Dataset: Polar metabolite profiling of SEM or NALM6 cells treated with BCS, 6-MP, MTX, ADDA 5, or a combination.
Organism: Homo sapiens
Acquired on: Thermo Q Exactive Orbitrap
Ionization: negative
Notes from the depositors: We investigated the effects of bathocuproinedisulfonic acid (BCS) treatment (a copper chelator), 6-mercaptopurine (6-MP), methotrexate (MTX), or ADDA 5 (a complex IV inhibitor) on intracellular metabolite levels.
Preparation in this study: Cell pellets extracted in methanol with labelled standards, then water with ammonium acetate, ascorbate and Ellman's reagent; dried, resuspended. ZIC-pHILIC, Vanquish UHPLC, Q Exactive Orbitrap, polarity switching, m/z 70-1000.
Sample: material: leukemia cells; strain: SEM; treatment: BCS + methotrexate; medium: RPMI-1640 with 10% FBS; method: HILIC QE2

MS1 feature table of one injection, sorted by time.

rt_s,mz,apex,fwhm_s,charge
1125,878.213,4.5e5,14,2
1125,732.094,4.3e5,16,-
1125,932.697,3.4e5,23,-
1125,82.973,2.7e5,22,-
1125,481.888,2.3e5,13,-
1125,163.995,2.2e5,28,-
1125,109.042,2.0e5,366,-
1125,706.783,1.8e5,7,-
1125,555.827,1.8e5,11,-
1126,683.443,5.2e5,13,-
1126,400.896,5.1e5,25,-
1126,548.829,4.7e5,21,-
1126,580.814,2.3e5,19,-
1126,453.850,2.2e6,20,1
1126,295.907,2.2e6,28,-
1126,368.384,2.0e6,20,2
1126,348.888,1.3e6,21,-
1126,180.927,1.0e6,33,-
1126,256.927,9.0e5,26,-
1126,296.919,7.3e5,23,-
1126,666.282,6.8e5,20,-
1126,560.317,6.1e5,21,-
1126,185.977,4.5e5,32,-
1126,294.918,3.2e5,26,-
1126,211.954,3.2e5,28,-
1126,165.974,2.4e5,7,-
1126,860.720,1.4e5,6,-
1126,85.752,1.4e5,10,-
1128,268.936,2.0e5,26,-
1128,96.988,2.1e6,36,-
1128,164.965,1.3e6,33,-
1128,767.417,5.9e5,19,-
1128,759.764,2.6e5,9,-
1128,620.814,2.3e5,19,-
1128,367.858,1.5e5,10,-
1129,243.979,3.1e5,19,-
1129,127.005,2.1e5,6,-
1129,124.003,1.9e5,17,-
1131,111.010,4.4e5,82,-
1131,182.989,1.7e5,6,-
1131,315.902,1.6e5,10,-
1132,162.954,7.7e5,23,-
1132,162.955,6.3e5,10,-
1132,150.964,1.7e5,12,-
1132,268.912,1.6e5,26,-
1133,334.736,1.4e5,6,-
1134,228.842,2.7e5,6,-
1134,122.973,2.5e5,10,-
1134,128.000,2.3e5,41,-
1134,124.003,2.0e5,7,-
1135,229.025,2.4e5,8,-
1135,127.005,1.6e5,6,-
1135,123.005,1.4e5,4,-
1137,228.838,2.1e5,4,-
1138,180.959,1.4e5,21,-
1140,122.965,2.0e5,9,-
1140,122.974,1.9e5,12,-
1140,118.943,1.8e5,37,-
1141,895.372,2.6e5,18,-
1141,163.017,2.1e5,7,-
1141,214.000,2.0e5,31,-
1141,895.707,1.4e5,10,-
1147,852.713,1.3e5,10,-
1148,673.769,2.3e5,8,-
1148,94.981,2.2e6,39,-
1148,138.943,6.1e5,6,-
1148,726.750,2.5e5,9,-
1148,746.746,2.2e5,9,-
1148,799.730,2.2e5,9,-
1148,832.715,2.2e5,9,-
1148,779.733,1.9e5,9,-
1148,905.694,1.5e5,6,-
1150,693.765,2.0e5,7,-
1150,567.802,1.6e5,7,1
1150,375.869,3.3e5,9,-
1150,620.786,2.5e5,6,1
1150,946.669,2.5e5,7,-
1150,640.782,2.3e5,7,1
1151,562.800,2.8e5,9,1
1151,456.835,7.1e5,9,1
1151,408.855,5.6e5,7,1
1151,355.873,4.0e5,8,1
1151,840.704,3.8e5,7,1
1151,734.737,3.2e5,7,-
1151,284.898,2.2e5,11,-
1151,681.756,1.7e5,6,1
1151,648.768,1.7e5,6,1
1151,754.735,1.5e5,6,-
1153,350.870,1.5e6,11,1
1153,628.773,3.9e5,9,1
1153,310.878,2.2e6,11,1
1153,416.842,1.5e6,10,1
1153,522.806,4.9e5,9,1
1153,856.678,2.5e5,6,-
1153,750.713,1.8e5,8,-
1154,383.856,1.3e5,7,1
1154,644.746,3.0e5,6,1
1154,424.829,2.1e5,7,1
1154,578.774,2.0e5,8,1
1154,363.860,1.9e5,7,1
1154,872.651,1.6e5,6,-
1156,472.808,4.9e5,9,1
1156,538.780,3.0e5,8,1
1156,660.720,2.1e5,6,1
1156,366.844,9.2e5,9,1
1156,432.816,8.4e5,9,1
1156,180.933,1.9e5,15,-
1156,594.747,1.6e5,9,1
1156,766.686,1.5e5,8,-
1157,554.755,2.9e5,8,1
1157,328.849,1.9e5,13,-
1157,676.696,1.5e5,7,1
1159,488.782,4.0e5,9,1
1159,610.723,1.4e5,9,1
1159,448.790,6.9e5,11,1
1159,140.941,2.4e5,24,-
1159,692.669,1.5e5,8,1
1160,326.852,1.5e6,13,1
1160,382.818,8.0e5,14,1
1160,504.756,3.2e5,11,1
1160,570.729,2.6e5,9,1
1160,182.932,9.4e5,24,-
1160,156.953,1.7e5,23,-
1162,464.764,5.6e5,17,-
1162,161.959,2.5e5,24,-
1162,586.703,2.2e5,12,-
1163,342.826,1.4e6,17,1
1163,194.909,6.9e5,26,-
1163,602.677,2.0e5,37,-
1163,466.762,1.6e5,16,-
1165,400.790,1.9e5,38,-
1167,95.986,1.7e6,30,-
1168,276.854,2.1e6,26,1
1168,156.915,2.3e5,26,-
1170,72.970,1.8e6,17,-
1170,154.917,1.5e6,26,-
1170,198.906,1.3e6,26,-
1170,480.738,5.5e5,37,1
1170,119.003,1.6e5,29,-
1170,177.932,1.4e5,21,-
1170,210.883,1.3e5,24,-
1171,358.800,1.2e6,29,1
1171,414.766,6.5e5,31,1
1171,294.826,3.1e5,21,-
1171,536.704,2.3e5,35,-
1171,498.710,2.1e5,30,-
1171,336.818,1.9e5,20,-
1171,292.828,1.2e6,21,-
1171,139.977,1.2e6,32,-
1171,74.968,1.6e5,30,-
1173,118.959,4.7e5,32,-
1173,162.949,1.6e5,35,-
1174,376.772,2.4e5,20,-
1174,416.764,2.2e5,31,1
1175,374.774,7.5e5,20,-
1175,496.712,4.7e5,29,1
1175,430.740,2.9e5,20,-
1175,512.685,2.0e5,18,1
1175,552.678,1.7e5,24,-
1176,160.951,2.2e6,35,-
1176,72.970,1.8e6,15,-
1176,200.904,1.8e5,24,-
1179,618.652,1.9e5,33,-
1179,634.626,1.4e5,23,-
1180,122.969,1.1e6,6,-
1180,244.906,6.7e5,3,-
1180,188.940,2.4e5,6,-
1180,310.878,2.1e5,3,-
1185,162.961,7.2e5,6,-
1185,244.906,7.1e5,3,-
1185,448.790,2.9e5,3,-
1185,310.878,2.7e5,3,-
1185,366.844,2.7e5,3,-
1185,228.932,2.3e5,7,-
1185,432.816,1.9e5,3,-
1185,488.782,1.4e5,3,-
1197,228.932,4.0e5,3,-
1197,350.870,2.9e5,3,-
1197,416.842,2.2e5,3,-
1197,472.808,1.7e5,3,-
